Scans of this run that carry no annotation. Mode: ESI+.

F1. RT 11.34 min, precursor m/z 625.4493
**dominant, over 70%** 622.0435
**major, 30 to 70%** 623.0450
**minor, 10 to 30%** 540.0169
**trace, up to 10%** 393.9792 455.9998 476.0029 477.9988 541.0177 558.0310

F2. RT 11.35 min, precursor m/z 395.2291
**dominant, over 70%** 158.9984 173.0140 174.9947 184.9892
**major, 30 to 70%** 116.9875 143.0063 155.0422 156.9815 157.0178 167.0403 170.9982 176.9897 177.0102 185.0163 186.9851 187.0310 189.0102 199.0045 225.0439 311.1712 313.1718 331.1832
**minor, 10 to 30%** 116.9731 131.0043 151.0038 153.0233 213.0504 237.0746

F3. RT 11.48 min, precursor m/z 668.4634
**dominant, over 70%** 622.0282
**minor, 10 to 30%** 339.1945 540.0071 623.0296
**trace, up to 10%** 134.9973 141.9694 173.9942 212.0567 240.0761 254.0934 254.1568 266.1147 278.1053 282.0474 310.1603 311.1698 313.1636 313.7725 329.2077 340.2047 349.1798 405.2206 412.1404 416.1939 434.9577 558.0195 622.1165 624.0254

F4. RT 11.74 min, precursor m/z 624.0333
**dominant, over 70%** 622.0289
**minor, 10 to 30%** 540.0056
**trace, up to 10%** 477.9901 558.0156

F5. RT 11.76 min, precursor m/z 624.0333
**dominant, over 70%** 622.0296
**minor, 10 to 30%** 540.0063
**trace, up to 10%** 477.9879 558.0159

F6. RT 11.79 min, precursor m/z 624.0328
**dominant, over 70%** 622.0292
**minor, 10 to 30%** 540.0052
**trace, up to 10%** 393.9698 455.9870 475.9923 477.9879 558.0161

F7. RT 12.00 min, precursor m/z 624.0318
**dominant, over 70%** 622.0286
**minor, 10 to 30%** 540.0048
**trace, up to 10%** 477.9883 558.0156

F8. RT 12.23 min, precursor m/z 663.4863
**dominant, over 70%** 622.0277
**minor, 10 to 30%** 166.0990 184.0203 477.9821 551.3386
**trace, up to 10%** 115.0869 159.9748 167.9899 185.9527 204.8846 284.8206 285.9499 291.2414 321.2566 338.1897 339.2026 340.2061 343.2287 360.2497 369.1591 381.2959 416.9200 478.8105 521.0282 521.1008 539.9987 574.0903 622.1409

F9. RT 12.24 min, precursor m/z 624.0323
**dominant, over 70%** 622.0283
**minor, 10 to 30%** 540.0040
**trace, up to 10%** 477.9886

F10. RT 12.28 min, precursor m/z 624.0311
**dominant, over 70%** 622.0293
**minor, 10 to 30%** 540.0045
**trace, up to 10%** 477.9881 558.0147

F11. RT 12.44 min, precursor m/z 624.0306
**dominant, over 70%** 622.0291
**minor, 10 to 30%** 540.0040
**trace, up to 10%** 393.9704 477.9868 558.0151

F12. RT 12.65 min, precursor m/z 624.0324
**dominant, over 70%** 622.0283
**minor, 10 to 30%** 540.0049
**trace, up to 10%** 477.9887 558.0148

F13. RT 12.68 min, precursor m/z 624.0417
**dominant, over 70%** 622.0374
**minor, 10 to 30%** 540.0127
**trace, up to 10%** 393.9760 477.9936 558.0231

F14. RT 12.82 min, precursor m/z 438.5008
**dominant, over 70%** 149.0216 438.5022
**minor, 10 to 30%** 95.1032 95.8919 153.0199 155.9972 157.0143 160.9770 167.0342 177.0040 198.0316 199.0035 214.2527 242.2841 270.3111 303.9942 327.2234 337.0770 353.2290 382.3172
**trace, up to 10%** 127.9909 139.9944 158.9948 175.0051 194.0240 267.8132 271.3216 356.2729

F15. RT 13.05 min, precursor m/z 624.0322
**dominant, over 70%** 622.0291
**minor, 10 to 30%** 540.0042
**trace, up to 10%** 393.9675 477.9866 558.0145

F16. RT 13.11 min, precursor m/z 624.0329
**dominant, over 70%** 622.0284
**minor, 10 to 30%** 540.0054
**trace, up to 10%** 393.9695 475.9905 477.9900 558.0131

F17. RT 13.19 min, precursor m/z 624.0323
**dominant, over 70%** 622.0289
**minor, 10 to 30%** 540.0054
**trace, up to 10%** 477.9897 558.0168

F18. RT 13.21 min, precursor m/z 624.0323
**dominant, over 70%** 622.0284
**minor, 10 to 30%** 540.0046
**trace, up to 10%** 477.9875 558.0159

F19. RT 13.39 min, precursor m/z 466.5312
**dominant, over 70%** 466.5284
**minor, 10 to 30%** 104.9727 146.9115 171.0426 191.1839 196.0686 216.0072 245.8420 247.8815 249.2542 262.8669 270.3141 284.8242 294.9760 335.0193 411.1533
**trace, up to 10%** 107.9611 132.9875 173.0162 183.0058 183.0408 184.8908 193.0409 280.8214 285.9613 287.1727 314.2703 339.1585

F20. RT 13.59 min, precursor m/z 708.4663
**dominant, over 70%** 495.2357 551.2889 607.3472 663.4109
**major, 30 to 70%** 608.3530
**minor, 10 to 30%** 181.9380 184.8766 187.0815 190.8975 228.8602 238.9372 286.8138 313.2640 322.7886 323.1672 363.1450 373.2381 383.1205 420.6653 439.1766 469.3422 496.2346 552.2940 591.3139 607.4710 641.3572 664.4166 706.5256

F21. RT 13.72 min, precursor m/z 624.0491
**dominant, over 70%** 622.0476
**minor, 10 to 30%** 540.0209
**trace, up to 10%** 455.9998 476.0045 478.0018 558.0327

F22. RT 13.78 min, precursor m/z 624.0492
**dominant, over 70%** 622.0466
**minor, 10 to 30%** 540.0210
**trace, up to 10%** 476.0071 478.0028 558.0313

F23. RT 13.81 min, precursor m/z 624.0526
**dominant, over 70%** 622.0481
**minor, 10 to 30%** 540.0200
**trace, up to 10%** 393.9827 478.0015 558.0314

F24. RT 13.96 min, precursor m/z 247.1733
**dominant, over 70%** 124.0915
**major, 30 to 70%** 148.0926
**minor, 10 to 30%** 107.0636 125.0965 133.0820 149.0944 151.1272 161.1131 165.0912 165.1134 169.1074 177.0571 188.1197

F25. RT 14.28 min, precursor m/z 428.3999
**dominant, over 70%** 428.3989
**minor, 10 to 30%** 158.9698 325.2260
**trace, up to 10%** 93.0737 95.0847 112.0871 132.0907 151.1564 181.1697 184.8890 226.9590 246.1909 255.0651 271.0972 294.9459 311.2585 313.2256 319.3095 346.3209 373.2336 383.2619 399.3557 413.3740 414.3872 417.2409 419.4405 425.2988 426.3201

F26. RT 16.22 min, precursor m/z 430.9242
**dominant, over 70%** 158.9682 226.9572
**minor, 10 to 30%** 184.8953
**trace, up to 10%** 90.9767 119.0723 130.9303 159.0046 159.9682 191.1468 211.0334 216.9303 222.0960 227.9604 228.9579 239.0200 258.0417 264.1477 294.9478 387.2372 428.2714

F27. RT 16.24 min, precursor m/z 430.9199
**dominant, over 70%** 158.9662
**major, 30 to 70%** 226.9554
**minor, 10 to 30%** 90.9769 159.9658 160.9719 294.9403
**trace, up to 10%** 161.1864 167.9926 168.1575 178.0052 182.8917 184.8944 227.9705 228.9570 236.0117 237.0144 251.0362 259.2533 305.2514 334.1035 351.0954 354.7680 362.9278 428.3112 428.3441 429.2868 429.3445 429.3733

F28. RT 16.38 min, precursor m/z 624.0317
**dominant, over 70%** 622.0286
**minor, 10 to 30%** 540.0060
**trace, up to 10%** 477.9891 558.0151

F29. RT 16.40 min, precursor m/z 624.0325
**dominant, over 70%** 622.0283
**minor, 10 to 30%** 540.0040
**trace, up to 10%** 455.9852 477.9877 558.0146

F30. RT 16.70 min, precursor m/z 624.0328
**dominant, over 70%** 622.0281
**minor, 10 to 30%** 540.0046
**trace, up to 10%** 477.9871 558.0145

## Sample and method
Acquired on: maXis
Study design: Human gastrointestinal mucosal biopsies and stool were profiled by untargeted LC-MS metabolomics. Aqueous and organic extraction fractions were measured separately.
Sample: method: aqueous extract, maXis; run type: blank
Dataset: Human dataset
Repository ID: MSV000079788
